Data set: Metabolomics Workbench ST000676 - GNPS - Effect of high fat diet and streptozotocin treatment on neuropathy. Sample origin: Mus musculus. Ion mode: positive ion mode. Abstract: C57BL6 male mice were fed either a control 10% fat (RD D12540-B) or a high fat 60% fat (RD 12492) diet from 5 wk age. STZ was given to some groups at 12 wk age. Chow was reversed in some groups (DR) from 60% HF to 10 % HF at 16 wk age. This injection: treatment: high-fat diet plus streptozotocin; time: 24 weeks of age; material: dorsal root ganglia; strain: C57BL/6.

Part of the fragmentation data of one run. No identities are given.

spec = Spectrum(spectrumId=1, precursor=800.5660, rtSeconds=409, mz=[184.0701, 185.0791, 318.3259, 338.2780, 339.2851, 340.2857, 340.2952, 365.3130, 367.3272, 385.2764, 416.2951, 508.2887, 602.5370, 603.5220, 621.5225, 621.5421, 659.5417, 757.5488, 782.5764, 782.6195, 782.6720, 786.5919, 786.6166, 800.5662], intensity=[21, 13, 6, 12, 19, 6, 9, 7, 11, 184, 116, 10, 8, 13, 15, 20, 72, 7, 11, 11, 14, 20, 33, 999])

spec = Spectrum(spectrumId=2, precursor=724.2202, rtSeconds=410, mz=[133.0990, 203.1725, 203.1839, 266.2825, 269.2321, 279.2662, 339.2870, 361.2735, 364.2624, 388.2581, 438.2996, 484.2926, 577.5195, 583.5123, 706.4984, 718.5402], intensity=[29, 47, 28, 32, 32, 58, 46, 999, 672, 22, 59, 105, 282, 389, 26, 52])

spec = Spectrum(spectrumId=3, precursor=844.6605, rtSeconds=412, mz=[184.0729, 659.5953, 703.5660, 786.6050], intensity=[109, 20, 149, 999])

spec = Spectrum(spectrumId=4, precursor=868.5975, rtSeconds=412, mz=[184.0727, 683.5961, 727.5667, 810.6041], intensity=[96, 417, 73, 999])

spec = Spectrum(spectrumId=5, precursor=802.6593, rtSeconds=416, mz=[59.0629, 184.0726, 184.0973, 185.0733, 386.2429, 387.2903, 388.2666, 389.3046, 414.2758, 415.3288, 416.2848, 417.3470, 538.3328, 578.5261, 589.5511, 603.5399, 617.5679, 640.6373, 651.5374, 661.5480, 661.5884, 715.5430, 742.5701, 744.5692, 744.6495, 784.6589, 785.6298, 799.9945], intensity=[29, 268, 24, 29, 25, 213, 99, 216, 100, 135, 89, 26, 24, 68, 56, 910, 65, 83, 38, 268, 38, 42, 40, 999, 29, 68, 35, 24])

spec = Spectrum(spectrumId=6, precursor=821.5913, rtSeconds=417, mz=[184.0717, 185.0741, 634.5839, 635.5894, 636.5933, 652.5460, 678.5546, 679.5571, 680.5603, 762.5961, 763.5989], intensity=[216, 37, 197, 162, 631, 21, 79, 106, 999, 31, 121])

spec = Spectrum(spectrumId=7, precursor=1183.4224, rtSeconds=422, mz=[289.1523, 588.3191, 614.3314, 713.4029, 716.3848, 831.0417, 887.5796, 888.0837, 937.1105, 937.6140, 993.6590, 994.1608, 1014.5666, 1050.1996, 1050.7051, 1087.3483, 1087.6769, 1120.3701, 1120.7010, 1123.7400, 1124.2338, 1139.3716, 1139.7134, 1161.6569, 1173.2729, 1173.7811, 1177.7181, 1178.0544], intensity=[249, 112, 172, 118, 85, 127, 170, 82, 321, 112, 278, 123, 134, 265, 124, 190, 207, 687, 999, 219, 160, 121, 186, 119, 337, 193, 229, 250])

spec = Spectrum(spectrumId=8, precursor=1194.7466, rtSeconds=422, mz=[289.1532, 588.3162, 614.3376, 803.4143, 831.0378, 937.1123, 937.6241, 993.6514, 1014.5543, 1050.2023, 1087.3386, 1087.6798, 1120.3669, 1120.7045, 1123.7349, 1124.2365, 1139.3867, 1139.7091, 1161.6240, 1173.2687, 1173.7777, 1177.7186, 1178.0487, 1183.3921, 1183.7258, 1184.0579, 1189.0724, 1189.4025], intensity=[65, 39, 39, 33, 29, 68, 32, 50, 38, 59, 64, 75, 227, 298, 50, 39, 42, 49, 27, 84, 61, 82, 66, 721, 999, 62, 78, 118])

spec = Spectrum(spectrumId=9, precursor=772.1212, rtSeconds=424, mz=[125.0009, 184.0724, 185.0746, 186.0763, 574.5597, 592.5476, 592.5705, 603.5336, 610.5750, 629.5621, 630.5538, 631.5608, 712.5331, 769.6003], intensity=[31, 999, 144, 28, 22, 42, 114, 25, 250, 66, 506, 314, 20, 27])

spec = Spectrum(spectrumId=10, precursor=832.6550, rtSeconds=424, mz=[184.0727, 774.6031, 832.6499], intensity=[136, 999, 363])

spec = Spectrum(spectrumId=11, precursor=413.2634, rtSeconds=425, mz=[189.0127, 301.1517, 325.3322, 394.4454, 395.4226, 395.4439, 413.2681], intensity=[47, 117, 76, 34, 84, 638, 999])

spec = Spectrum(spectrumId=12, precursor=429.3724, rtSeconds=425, mz=[163.1093, 165.0898, 187.1110, 261.1872, 300.3253, 301.3291, 317.2544, 328.3397, 328.3589, 383.3163, 383.3462, 390.2908, 399.2993, 401.3390, 429.3785], intensity=[9, 283, 10, 23, 110, 243, 25, 13, 26, 14, 166, 28, 141, 14, 999])

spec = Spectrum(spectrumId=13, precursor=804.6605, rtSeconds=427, mz=[184.0730, 619.5710, 663.5709, 703.5540, 746.6092, 804.6594], intensity=[127, 42, 28, 34, 999, 335])

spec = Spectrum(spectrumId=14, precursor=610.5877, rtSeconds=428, mz=[59.0632, 252.2684, 264.2695, 282.2820, 312.2592, 534.5233, 562.5538, 574.5559, 575.4982, 592.5677, 593.5045, 610.5888], intensity=[148, 49, 288, 31, 21, 35, 60, 180, 62, 710, 15, 999])

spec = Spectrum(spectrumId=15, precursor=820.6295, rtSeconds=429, mz=[184.0733, 635.5905, 679.5692, 762.6051, 820.6288], intensity=[208, 46, 85, 999, 936])

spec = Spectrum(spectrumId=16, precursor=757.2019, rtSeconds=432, mz=[184.0757, 253.2759, 254.2706, 264.2716, 265.2733, 266.2752, 330.3242, 339.2908, 390.2824, 564.5509, 565.5746, 574.5595, 575.5627, 576.5666, 577.5701, 578.5683, 579.5794, 587.5428, 588.5450, 592.5591, 593.5662, 594.5867, 595.5590, 595.5848, 615.5543, 615.5773, 616.5695, 751.5616], intensity=[70, 96, 74, 570, 561, 249, 92, 116, 107, 96, 85, 160, 429, 999, 744, 166, 64, 358, 517, 87, 132, 423, 112, 289, 190, 74, 234, 85])

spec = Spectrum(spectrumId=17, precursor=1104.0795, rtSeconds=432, mz=[264.2645, 326.3828, 327.3864, 339.2894, 498.3227, 499.3394, 516.5164, 534.5278, 534.5662, 552.5112, 552.5434, 728.5518, 750.5267, 751.5483, 762.5833, 762.6202, 763.6125, 763.6438, 767.6821, 776.5537, 778.5575, 778.5861, 778.6135], intensity=[159, 225, 64, 56, 45, 34, 81, 999, 100, 36, 403, 24, 49, 49, 70, 74, 28, 28, 99, 28, 291, 145, 28])

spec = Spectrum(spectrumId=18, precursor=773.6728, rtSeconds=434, mz=[184.0736, 264.2692, 265.2721, 563.5590, 574.5591, 575.5606, 577.5770, 592.5711, 593.5704, 611.5795, 755.6253], intensity=[156, 99, 67, 50, 52, 290, 35, 55, 332, 37, 999])

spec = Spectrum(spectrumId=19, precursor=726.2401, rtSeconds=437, mz=[69.0758, 135.1167, 164.0071, 292.2966, 307.2285, 337.2777, 337.2955, 339.2877, 363.2818, 363.2927, 388.2679, 390.2744, 390.2911, 392.2901, 462.2828, 462.3062, 546.5046, 564.5416, 585.5237, 585.5595, 683.4967, 708.5256], intensity=[22, 50, 32, 45, 104, 233, 42, 999, 25, 47, 594, 234, 65, 59, 85, 28, 31, 63, 475, 80, 52, 88])

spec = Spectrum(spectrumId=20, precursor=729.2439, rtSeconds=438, mz=[265.2524, 292.2985, 293.3030, 305.2842, 306.2864, 337.2753, 338.2771, 339.2898, 340.2939, 390.2776, 391.2814, 392.2925, 393.2952, 462.3004, 463.3011, 464.3133, 465.3190, 587.5400, 588.5454, 711.5514], intensity=[23, 35, 24, 21, 24, 145, 128, 999, 800, 545, 459, 74, 67, 66, 72, 21, 20, 106, 545, 75])

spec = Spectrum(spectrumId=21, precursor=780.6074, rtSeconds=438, mz=[250.2507, 262.2521, 264.2679, 280.2631, 356.3517, 361.2779, 362.2793, 387.2896, 388.2935, 389.2959, 390.3066, 391.2990, 392.2951, 393.2958, 394.2989, 588.5739, 600.5709, 602.5886, 618.5847, 638.5538, 639.5660, 762.5704, 778.1397], intensity=[56, 437, 37, 44, 42, 26, 32, 224, 372, 301, 62, 59, 146, 176, 95, 142, 999, 169, 348, 27, 724, 41, 32])

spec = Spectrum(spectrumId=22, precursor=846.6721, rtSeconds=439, mz=[184.0731, 661.6077, 788.6183, 846.6635], intensity=[103, 22, 999, 327])

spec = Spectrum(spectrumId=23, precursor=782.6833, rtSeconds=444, mz=[264.2683, 282.2784, 572.5779, 584.5781, 586.5926, 602.5882, 620.5975, 641.5740, 764.6409], intensity=[239, 33, 25, 162, 26, 500, 76, 52, 999])

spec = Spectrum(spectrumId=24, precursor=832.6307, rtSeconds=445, mz=[184.0733, 185.0764, 647.5995, 652.6071, 774.6502, 814.6846], intensity=[999, 148, 752, 49, 91, 33])

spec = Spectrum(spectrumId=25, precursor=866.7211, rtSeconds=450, mz=[59.0627, 184.0739, 262.2525, 264.2685, 610.5960, 628.6036, 646.6143, 790.6599, 808.6715, 866.7206], intensity=[26, 20, 9, 21, 28, 133, 20, 277, 81, 999])

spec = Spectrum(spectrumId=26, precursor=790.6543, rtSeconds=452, mz=[184.0735, 185.0767, 186.0777, 262.2542, 264.2698, 282.2816, 598.5977, 605.5533, 610.5950, 612.6085, 628.6053, 788.1208, 790.6436], intensity=[112, 34, 16, 52, 71, 6, 7, 126, 71, 19, 35, 10, 999])

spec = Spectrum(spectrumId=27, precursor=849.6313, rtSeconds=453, mz=[184.0735, 661.6221, 662.6193, 663.6221, 664.6265, 708.6017, 832.4137], intensity=[92, 29, 330, 262, 999, 97, 167])

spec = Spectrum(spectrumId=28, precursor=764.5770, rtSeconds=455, mz=[102.1284, 184.0721, 439.2054, 495.2672, 551.3305, 607.3932, 663.4565, 764.5731], intensity=[268, 26, 30, 132, 193, 323, 999, 939])

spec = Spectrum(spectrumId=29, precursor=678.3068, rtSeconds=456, mz=[551.3182, 551.3325, 563.4810, 563.5117, 563.5371, 563.5716, 607.3942, 661.4337, 661.4871, 661.5517, 663.4469, 663.4990], intensity=[146, 73, 148, 271, 295, 49, 766, 107, 213, 53, 999, 160])

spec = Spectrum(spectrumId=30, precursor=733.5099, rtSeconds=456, mz=[71.0618, 184.0741, 308.2996, 309.3012, 339.2933, 340.2922, 341.2961, 342.3005, 366.2796, 367.2692, 367.3281, 368.3269, 369.3270, 370.3314, 392.2962, 393.2975, 394.2956, 395.3043, 465.3163, 467.3322, 590.5681, 591.5621, 592.5493, 592.5772, 685.4352, 715.5770, 731.1891, 733.5170], intensity=[154, 87, 6, 6, 56, 95, 86, 44, 10, 6, 7, 11, 22, 14, 25, 44, 46, 15, 7, 7, 24, 11, 25, 47, 9, 8, 6, 999])

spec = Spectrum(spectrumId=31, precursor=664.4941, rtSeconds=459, mz=[327.0766, 383.1409, 384.1447, 439.2029, 440.2080, 495.2668, 496.2705, 551.3292, 552.3333, 607.3906, 608.3962], intensity=[24, 57, 56, 132, 195, 305, 640, 205, 744, 132, 999])

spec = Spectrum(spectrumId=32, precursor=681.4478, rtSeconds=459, mz=[439.2054, 440.2076, 495.2674, 496.2712, 551.3293, 552.3342, 607.3928, 608.3961, 663.4537, 664.4578], intensity=[27, 41, 85, 166, 77, 230, 64, 373, 35, 999])

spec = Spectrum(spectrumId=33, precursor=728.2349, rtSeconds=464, mz=[265.2478, 292.2998, 305.2834, 337.2756, 339.2905, 390.2773, 392.2905, 462.2999, 587.5396, 710.5483, 710.5811, 726.2309], intensity=[38, 42, 37, 53, 999, 575, 35, 59, 345, 42, 30, 45])

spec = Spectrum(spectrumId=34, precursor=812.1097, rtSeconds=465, mz=[184.0726, 264.2682, 265.2687, 266.2718, 614.5902, 619.6186, 627.5645, 628.6005, 629.6105, 630.6148, 630.6403, 631.6217, 632.5947, 632.6221, 633.6343, 648.6238, 649.6368, 650.6260, 650.6524, 671.6193, 752.5285, 752.5630, 752.5841, 752.6116, 793.6761, 794.6575, 795.6897, 809.6613], intensity=[999, 124, 61, 54, 98, 46, 58, 114, 89, 109, 79, 910, 55, 189, 87, 164, 903, 85, 73, 64, 54, 50, 45, 64, 53, 337, 55, 145])

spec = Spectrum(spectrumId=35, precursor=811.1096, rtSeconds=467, mz=[184.0729, 252.2655, 264.2680, 265.2726, 282.2764, 612.6047, 613.6159, 627.5776, 627.6023, 628.6011, 629.6113, 630.6171, 631.6173, 632.6177, 648.6298, 649.6430, 751.5817, 792.6716, 793.6725], intensity=[94, 33, 392, 70, 46, 172, 21, 47, 55, 55, 30, 798, 113, 21, 307, 36, 155, 999, 204])

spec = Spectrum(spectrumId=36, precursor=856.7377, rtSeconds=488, mz=[59.0628, 184.0737, 264.2685, 600.6104, 618.6201, 636.6329, 658.6447, 659.5950, 676.6570, 694.6743, 780.6760, 796.5536, 798.6851, 838.7084, 853.9846], intensity=[101, 696, 128, 100, 417, 60, 59, 42, 84, 53, 999, 54, 312, 250, 68])

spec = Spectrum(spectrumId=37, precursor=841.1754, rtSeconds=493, mz=[184.0728, 618.6166, 630.6186, 648.6306, 810.7075, 823.7073, 823.7443, 839.0092, 841.1724], intensity=[999, 25, 47, 48, 37, 21, 24, 24, 492])

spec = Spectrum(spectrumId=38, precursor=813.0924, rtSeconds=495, mz=[184.0718, 252.2671, 253.2700, 264.2679, 265.2712, 266.2741, 282.2818, 283.2816, 368.3913, 384.3850, 385.3857, 614.6201, 619.6161, 620.6259, 630.6263, 631.6248, 632.6312, 633.6312, 634.6483, 648.6247, 649.6309, 650.6414, 651.6449, 794.6848, 795.6936], intensity=[97, 44, 30, 342, 294, 80, 34, 21, 22, 27, 28, 38, 22, 69, 127, 221, 999, 77, 92, 40, 48, 633, 42, 181, 33])

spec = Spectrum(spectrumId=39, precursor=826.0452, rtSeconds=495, mz=[262.2523, 263.2549, 264.2664, 265.2713, 615.6339, 627.6266, 629.6574, 644.6391, 645.6384, 663.6403, 663.6659, 664.6647, 797.6996, 807.6877, 808.6909, 815.7051], intensity=[137, 72, 40, 24, 33, 106, 23, 60, 340, 30, 33, 76, 22, 999, 23, 109])

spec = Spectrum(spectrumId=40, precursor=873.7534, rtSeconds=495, mz=[184.0720, 688.6299, 815.7025, 873.7497], intensity=[160, 59, 999, 197])

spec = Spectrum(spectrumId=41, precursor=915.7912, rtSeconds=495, mz=[184.0709, 648.6236, 810.6776, 815.7082, 828.6919, 856.6661, 856.7014, 857.6825], intensity=[87, 26, 87, 80, 32, 20, 51, 999])

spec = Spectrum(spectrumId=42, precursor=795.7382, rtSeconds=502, mz=[252.2688, 253.2720, 264.2686, 265.2721, 282.2778, 283.2832, 368.3889, 369.3928, 603.6245, 614.6249, 615.6284, 616.6420, 617.6442, 632.6357, 633.6394, 793.1522], intensity=[98, 53, 999, 690, 109, 58, 46, 44, 121, 168, 906, 40, 246, 73, 444, 82])

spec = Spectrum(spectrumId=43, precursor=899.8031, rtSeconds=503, mz=[88.1115, 184.0715, 185.0761, 186.0761, 264.2670, 614.6200, 614.6480, 632.6353, 650.6511, 714.6563, 780.6049, 794.6870, 812.7020, 834.6815, 839.6965, 841.6760, 841.7172, 899.7950], intensity=[33, 55, 11, 11, 43, 13, 15, 166, 32, 54, 12, 488, 244, 49, 108, 12, 16, 999])

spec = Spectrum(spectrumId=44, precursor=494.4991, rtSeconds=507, mz=[167.9991, 277.2171, 293.2016, 325.2104, 406.4117, 420.4283, 434.8482, 476.2231, 476.2393, 477.4782, 477.5004], intensity=[61, 114, 81, 85, 792, 146, 74, 281, 281, 999, 78])

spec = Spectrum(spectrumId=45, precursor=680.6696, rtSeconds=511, mz=[381.3008, 383.3156, 407.3168, 409.3376, 439.2054, 495.2656, 551.3271, 575.5038, 607.3915, 662.6457, 663.4555, 680.6651], intensity=[22, 192, 287, 27, 44, 215, 245, 280, 326, 32, 999, 80])

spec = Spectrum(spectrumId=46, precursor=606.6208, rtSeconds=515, mz=[266.2842, 284.2955, 323.3284, 340.3569, 548.5779, 588.6118, 606.6228], intensity=[205, 37, 8, 79, 8, 298, 999])

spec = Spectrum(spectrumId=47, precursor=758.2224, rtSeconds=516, mz=[147.0642, 184.0718, 207.0290, 221.0858, 281.0492, 283.2882, 326.9785, 339.2808, 339.2997, 341.0163, 354.4084, 355.0676, 367.3256, 368.4175, 369.1260, 369.3335, 392.3012, 415.0373, 420.3169, 429.0890, 429.1087, 503.1101, 503.4070, 617.5794, 617.6044, 741.1824, 755.8254, 758.2223], intensity=[26, 99, 32, 56, 140, 17, 12, 44, 14, 90, 9, 52, 47, 13, 13, 35, 13, 43, 10, 80, 13, 111, 17, 22, 16, 22, 9, 999])

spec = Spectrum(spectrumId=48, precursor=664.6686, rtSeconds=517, mz=[59.0635, 264.2662, 264.2800, 282.2835, 289.2538, 341.3039, 363.2802, 382.3998, 383.1471, 384.1420, 439.2087, 440.2086, 440.2307, 495.2667, 496.2704, 551.3306, 552.3306, 606.6156, 607.3962, 608.3926, 628.6522, 629.5422, 646.6512, 646.6923, 647.5611, 647.6001, 647.6678, 664.6699], intensity=[58, 166, 59, 30, 42, 170, 63, 37, 41, 66, 112, 125, 45, 262, 661, 186, 614, 66, 102, 999, 40, 155, 839, 84, 71, 42, 44, 941])

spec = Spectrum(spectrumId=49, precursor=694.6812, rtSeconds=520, mz=[59.0630, 252.2712, 264.2698, 292.2984, 354.4115, 395.3168, 397.3333, 421.3309, 423.3526, 575.5077, 579.5371, 589.5219, 603.5464, 618.6205, 636.6356, 646.6532, 658.6514, 659.5931, 676.6645, 694.6843], intensity=[93, 11, 87, 16, 8, 49, 53, 76, 29, 105, 363, 8, 10, 35, 15, 25, 75, 8, 289, 999])

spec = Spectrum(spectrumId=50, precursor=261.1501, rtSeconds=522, mz=[98.9751, 99.9819, 139.9993, 159.0159, 159.9954, 200.9476, 201.0697, 226.1616, 243.1621], intensity=[999, 131, 181, 166, 111, 62, 621, 593, 137])

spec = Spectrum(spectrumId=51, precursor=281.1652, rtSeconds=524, mz=[122.0310, 123.0321, 149.0232, 150.0258, 151.0276, 205.0856, 206.0890, 207.0904, 281.1689], intensity=[44, 21, 526, 756, 999, 40, 57, 184, 175])
